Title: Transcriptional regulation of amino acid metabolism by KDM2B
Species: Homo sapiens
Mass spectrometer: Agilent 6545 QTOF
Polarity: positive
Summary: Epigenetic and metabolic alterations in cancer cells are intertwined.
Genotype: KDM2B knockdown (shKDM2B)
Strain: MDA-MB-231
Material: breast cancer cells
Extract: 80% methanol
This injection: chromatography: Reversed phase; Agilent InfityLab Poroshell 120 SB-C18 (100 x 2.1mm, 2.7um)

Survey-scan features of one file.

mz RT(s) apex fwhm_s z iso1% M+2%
472.2312 649 3.6e5 4 2 40 -
185.1531 652 2.7e5 6 - - -
200.1639 653 4.7e5 6 - - -
136.0214 653 2.2e5 7 - - -
478.1063 653 1.4e6 5 1 19 9
510.0448 653 1.3e6 5 1 24 13
297.0895 653 8.5e5 5 1 13 -
501.1838 653 3.0e5 4 - - -
540.0776 653 2.1e5 5 - - -
372.2400 653 2.0e5 7 1 28 -
911.2447 654 3.5e5 3 1 43 -
404.2639 654 2.0e5 30 - - -
509.0351 654 1.7e5 6 - - -
176.0701 655 1.4e6 3 - - -
472.1199 655 6.8e5 5 1 21 11
357.0872 655 3.8e5 5 1 20 -
528.1799 655 3.6e5 5 1 35 -
211.1325 655 2.0e5 78 - - -
545.2057 655 1.7e5 4 1 30 -
251.0733 656 1.8e5 7 - - -
435.0294 656 1.7e5 5 - - -
219.0467 656 1.5e6 7 1 14 5
264.1047 656 1.3e6 7 1 14 7
425.1369 656 4.4e5 5 - - -
167.1063 656 2.0e5 6 - - -
819.4831 656 1.9e5 5 2 88 -
864.4864 656 1.8e5 3 2 63 -
340.2219 658 4.8e5 6 2 38 -
679.4362 658 1.5e6 6 1 38 9
214.1987 658 2.6e5 8 - - -
136.0616 659 2.0e5 4 - - -
117.0911 660 9.5e5 63 - - -
220.1538 660 3.3e5 6 - - -
233.1165 660 3.8e5 6 - - -
103.0755 661 4.7e5 6 - - -
185.1530 661 3.4e5 13 - - -
227.1273 662 4.5e5 8 1 13 -
884.4735 662 6.4e5 6 3 136 -
663.6091 662 5.0e5 6 2 110 -
664.3599 662 3.1e5 5 - - -
144.1381 662 1.9e5 6 - - -
663.8601 663 8.2e5 5 - - -
202.1798 663 5.7e5 6 - - -
425.1367 663 5.7e5 5 1 22 -
229.1430 665 3.3e5 6 - - -
243.1585 665 3.3e5 5 - - -
246.1693 665 2.5e5 10 - - -
274.2007 665 5.3e5 6 1 14 -
463.2065 665 3.5e5 13 1 25 -
167.1063 665 2.0e5 6 - - -
167.0223 666 2.5e5 9 - - -
136.0213 667 2.1e5 8 - - -
292.1745 667 2.0e5 6 - - -
131.0101 667 1.9e5 13 - - -
166.9845 668 2.5e5 6 - - -
255.1695 669 1.4e6 5 1 12 -
204.1226 669 8.7e5 4 1 9 -
113.0598 669 7.4e5 6 - - -
177.1384 669 2.4e5 60 - - -
224.1642 669 2.3e5 5 - - -
196.1330 670 7.0e5 6 - - -
172.9764 670 5.7e5 18 - - -
416.2661 670 2.3e5 6 1 23 -
136.0616 670 2.1e5 6 - - -
105.0700 670 5.5e5 73 1 11 -
220.1539 671 1.0e6 5 1 9 -
231.1583 671 7.1e5 5 - - -
203.1273 671 3.7e5 6 - - -
217.1428 671 3.0e5 5 - - -
260.1850 672 7.1e5 6 1 11 -
216.1590 672 2.0e5 9 - - -
137.0960 672 3.0e5 13 - - -
295.0961 673 2.3e5 5 1 23 -
91.0393 674 2.8e5 305 - - -
365.2542 676 2.3e5 5 - - -
136.0214 676 2.2e5 15 - - -
337.2227 676 2.2e5 5 - - -
699.8836 676 2.0e5 4 2 67 -
183.1487 678 6.7e5 6 1 14 -
276.1797 678 4.9e5 6 - - -
166.9845 678 2.6e5 9 - - -
304.2111 678 2.5e5 9 1 21 -
255.1585 679 2.0e5 10 - - -
299.2318 679 4.7e5 13 - - -
123.0553 681 2.9e5 43 - - -
167.0223 681 2.7e5 74 - - -
104.1072 681 8.7e5 3 - - -
235.1434 681 4.7e5 4 - - -
91.0565 681 2.9e5 10 - - -
799.0304 681 2.2e5 5 - - -
998.2833 681 2.0e5 4 - - -
390.2478 681 1.8e5 31 - - -
799.2289 681 1.7e5 4 - - -
243.2062 682 8.6e5 5 - - -
207.1375 682 2.1e5 6 - - -
105.0912 683 1.4e6 4 1 5 -
87.0808 683 1.1e6 8 - - -
206.2112 683 7.2e5 4 - - -
183.1347 683 5.6e5 3 - - -
101.0963 683 4.6e5 108 - - -
